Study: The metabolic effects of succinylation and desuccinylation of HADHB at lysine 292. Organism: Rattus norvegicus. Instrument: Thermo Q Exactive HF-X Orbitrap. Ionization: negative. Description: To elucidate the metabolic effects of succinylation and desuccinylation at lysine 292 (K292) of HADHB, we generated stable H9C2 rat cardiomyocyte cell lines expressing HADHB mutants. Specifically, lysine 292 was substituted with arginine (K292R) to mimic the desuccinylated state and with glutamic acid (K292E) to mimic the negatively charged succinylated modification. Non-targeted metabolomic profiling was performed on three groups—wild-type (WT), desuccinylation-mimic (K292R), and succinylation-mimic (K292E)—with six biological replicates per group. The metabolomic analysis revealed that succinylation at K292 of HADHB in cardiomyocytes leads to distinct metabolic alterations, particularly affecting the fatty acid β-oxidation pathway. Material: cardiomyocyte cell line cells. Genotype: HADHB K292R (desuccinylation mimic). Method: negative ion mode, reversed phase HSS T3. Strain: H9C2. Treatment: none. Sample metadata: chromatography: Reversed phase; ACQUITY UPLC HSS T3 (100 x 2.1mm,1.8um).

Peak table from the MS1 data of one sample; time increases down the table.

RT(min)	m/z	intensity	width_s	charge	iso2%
0.59	184.885	1.2e6	4	-	-
0.59	201.956	7.6e5	5	-	-
0.59	301.026	4.9e5	3	-	-
0.59	159.014	4.3e5	4	-	-
0.59	156.997	4.1e5	4	-	-
0.60	178.972	5.1e6	3	-	-
0.60	314.979	1.8e6	4	-	-
0.61	362.980	4.7e6	4	-	-
0.61	478.985	3.8e6	3	-	-
0.61	444.983	3.7e6	6	-	-
0.61	171.027	3.4e6	4	-	-
0.61	690.995	2.6e6	4	-	-
0.61	157.011	1.5e6	6	-	-
0.61	253.030	8.5e5	5	-	-
0.63	608.993	2.4e6	4	-	-
0.63	526.988	2.4e6	4	-	-
0.63	775.049	1.3e6	4	-	-
0.63	143.990	1.2e6	4	-	-
0.64	529.038	4.5e6	4	1	-
0.64	455.014	2.2e6	4	-	-
0.64	119.039	7.7e5	4	-	-
0.65	895.017	4.6e6	3	-	-
0.65	611.038	3.3e6	4	1	-
0.65	920.546	3.2e6	4	-	-
0.65	373.009	3.0e6	4	-	-
0.65	838.539	2.7e6	4	-	-
0.65	76.255	2.3e6	4	-	-
0.65	209.004	2.2e6	4	-	-
0.65	96.755	2.0e6	4	-	-
0.65	619.021	1.7e6	3	-	-
0.65	367.031	1.4e6	4	-	-
0.65	117.256	1.4e6	4	-	-
0.65	137.757	1.3e6	4	-	-
0.65	82.002	1.0e6	4	-	-
0.66	291.007	3.2e6	4	-	-
0.66	79.448	2.9e6	4	-	-
0.66	127.995	2.6e6	4	-	-
0.66	238.994	2.5e6	4	-	-
0.66	117.261	1.5e6	4	-	-
0.71	238.863	4.7e6	3	-	-
0.71	470.744	3.7e6	13	-	-
0.73	439.719	3.3e6	12	-	-
0.73	379.742	2.9e6	4	-	-
0.73	308.801	2.5e6	11	-	-
0.73	356.776	2.2e6	11	-	-
0.74	486.665	5.3e6	12	1	-
0.74	168.857	5.1e6	6	-	-
0.74	472.691	4.2e6	4	-	-
0.74	274.792	4.0e6	5	-	-
0.74	228.812	3.5e6	5	-	-
0.74	542.633	3.5e6	10	-	-
0.74	166.860	3.4e6	5	-	-
0.74	493.652	3.3e6	5	-	-
0.74	366.759	3.1e6	3	-	-
0.74	370.749	2.7e6	7	-	-
0.74	346.727	2.5e6	5	-	-
0.74	367.752	2.3e6	8	-	-
0.74	297.881	2.1e6	6	-	-
0.75	544.626	5.2e6	12	1	-
0.75	602.587	5.0e6	6	1	-
0.75	288.769	4.4e6	4	-	-
0.75	426.710	4.1e6	12	-	-
0.75	644.572	4.1e6	10	-	-
0.75	578.560	3.8e6	5	-	-
0.75	176.009	3.3e6	5	-	-
0.75	543.625	3.2e6	4	-	-
0.75	203.020	3.1e6	4	-	-
0.75	112.895	3.0e6	5	-	-
0.75	168.027	2.5e6	4	-	-
0.75	497.679	2.3e6	13	-	-
0.75	601.583	1.8e6	9	-	-
0.75	339.771	1.7e6	9	-	-
0.75	370.773	1.5e6	12	-	-
0.75	405.715	1.5e6	8	-	-
0.76	400.691	5.0e6	5	-	-
0.76	392.755	4.9e6	6	-	-
0.76	462.643	4.4e6	4	-	-
0.76	340.736	4.4e6	4	-	-
0.76	402.690	4.3e6	5	-	-
0.76	556.596	4.0e6	4	-	-
0.76	332.750	4.0e6	4	-	-
0.76	398.729	3.9e6	10	-	-
0.76	574.562	3.9e6	5	-	-
0.76	428.708	3.9e6	7	-	-
0.76	406.733	3.8e6	6	-	-
0.76	448.669	3.8e6	5	-	-
0.76	402.738	3.8e6	5	-	-
0.76	520.605	3.6e6	4	-	-
0.76	518.608	3.6e6	5	-	-
0.76	206.001	3.6e6	6	-	-
0.76	399.726	3.5e6	7	-	-
0.76	286.819	3.5e6	7	-	-
0.76	427.706	3.4e6	12	-	-
0.76	183.962	3.3e6	6	-	-
0.76	344.779	3.2e6	10	-	-
0.76	522.638	3.2e6	4	-	-
0.76	810.397	2.9e6	3	-	-
0.76	516.605	2.9e6	6	-	-
0.76	520.649	2.8e6	6	-	-
0.76	398.695	2.5e6	5	-	-
0.76	794.428	2.5e6	6	-	-
0.76	353.009	2.4e6	4	-	-
0.76	438.720	2.2e6	6	-	-
0.76	618.550	2.2e6	11	-	-
0.76	239.924	2.2e6	4	-	-
0.76	410.966	2.0e6	5	-	-
0.76	357.839	2.0e6	6	-	-
0.76	241.922	1.8e6	4	-	-
0.76	441.715	1.7e6	11	-	-
0.76	276.836	1.7e6	13	-	-
0.76	252.856	1.7e6	6	-	-
0.76	227.983	1.5e6	9	-	-
0.76	425.710	1.5e6	11	-	-
0.76	126.002	1.4e6	6	-	-
0.76	230.858	1.4e6	6	-	-
0.76	189.988	1.3e6	6	-	-
0.77	216.880	5.0e6	7	-	-
0.77	450.759	5.0e6	13	-	-
0.77	346.774	4.9e6	7	-	-
0.77	448.715	4.7e6	12	-	-
0.77	135.048	4.5e6	5	-	-
0.77	92.934	4.4e6	9	-	-
0.77	256.059	4.2e6	3	-	-
0.77	250.860	4.1e6	6	-	-
0.77	348.772	3.7e6	4	-	-
0.77	248.863	3.7e6	5	-	-
0.77	458.652	3.6e6	5	-	-
0.77	450.711	3.3e6	7	-	-
0.77	156.877	3.3e6	8	-	-
0.77	334.795	3.2e6	6	-	-
0.77	369.748	3.1e6	6	-	-
0.77	444.721	3.1e6	7	-	-
0.77	620.545	3.0e6	4	-	-
0.77	502.679	3.0e6	6	-	-
0.77	562.636	2.9e6	10	-	-
0.77	283.944	2.8e6	7	-	-
0.77	566.625	2.8e6	13	-	-
0.77	498.640	2.7e6	5	-	-
0.77	513.649	2.6e6	4	-	-
0.77	390.710	2.5e6	5	-	-
0.77	462.691	2.4e6	7	-	-
0.77	119.946	2.3e6	4	-	-
0.77	138.914	1.9e6	7	-	-
0.77	299.880	1.8e6	4	-	-
0.77	464.689	1.7e6	13	-	-
0.77	516.643	1.7e6	7	-	-
0.77	646.621	1.6e6	4	-	-
0.77	228.861	1.5e6	19	-	-
0.77	398.754	1.4e6	9	-	-
0.77	488.664	1.2e6	10	-	-
0.79	466.700	4.7e6	4	-	-
0.79	386.015	4.4e6	2	-	-
0.79	448.760	4.4e6	13	-	-
0.79	279.039	2.8e6	4	-	-
0.79	474.738	2.7e6	13	-	-
0.79	115.003	2.6e6	4	-	-
0.79	452.757	2.3e6	14	-	-
0.79	276.982	2.2e6	3	-	-
0.79	556.638	1.9e6	13	-	-
0.79	129.018	1.7e6	4	-	-
0.79	187.038	1.3e6	4	-	-
0.80	586.613	4.9e6	13	-	-
0.80	96.986	4.6e6	13	-	-
0.80	397.729	3.4e6	8	-	-
0.80	185.993	3.4e6	5	-	-
0.80	178.962	2.2e6	6	-	-
0.80	302.066	2.0e6	5	-	-
0.80	585.617	1.6e6	9	-	-
0.81	114.055	4.2e6	7	-	-
0.81	236.883	3.9e6	5	-	-
0.81	226.005	2.8e6	4	-	-
0.81	532.696	2.6e6	10	-	-
0.81	527.657	2.3e6	12	-	-
0.81	394.797	2.3e6	16	-	-
0.81	524.664	2.0e6	9	-	-
0.81	590.654	1.9e6	13	-	-
0.81	111.019	1.5e6	7	-	-
0.81	75.008	1.3e6	9	-	-
0.81	176.900	1.3e6	4	-	-
0.81	310.797	1.2e6	6	-	-
0.82	176.927	5.0e6	5	-	-
0.82	256.935	4.8e6	5	-	-
0.82	348.806	4.8e6	5	-	-
0.82	130.086	4.4e6	5	-	-
0.82	112.936	4.1e6	6	-	-
0.82	316.872	3.4e6	4	-	-
0.82	530.656	3.2e6	4	-	-
0.82	294.890	2.9e6	6	-	-
0.82	588.656	2.7e6	10	-	-
0.82	308.820	2.3e6	5	-	-
0.82	296.886	2.0e6	5	-	-
0.82	338.936	1.9e6	4	-	-
0.82	374.827	1.8e6	4	-	-
0.82	376.827	1.6e6	5	-	-
0.82	380.739	1.6e6	4	-	-
0.82	318.867	1.5e6	4	-	-
0.82	200.972	1.5e6	4	-	-
0.82	477.684	1.4e6	8	-	-
0.84	316.889	4.3e6	5	-	-
0.84	198.975	4.2e6	5	-	-
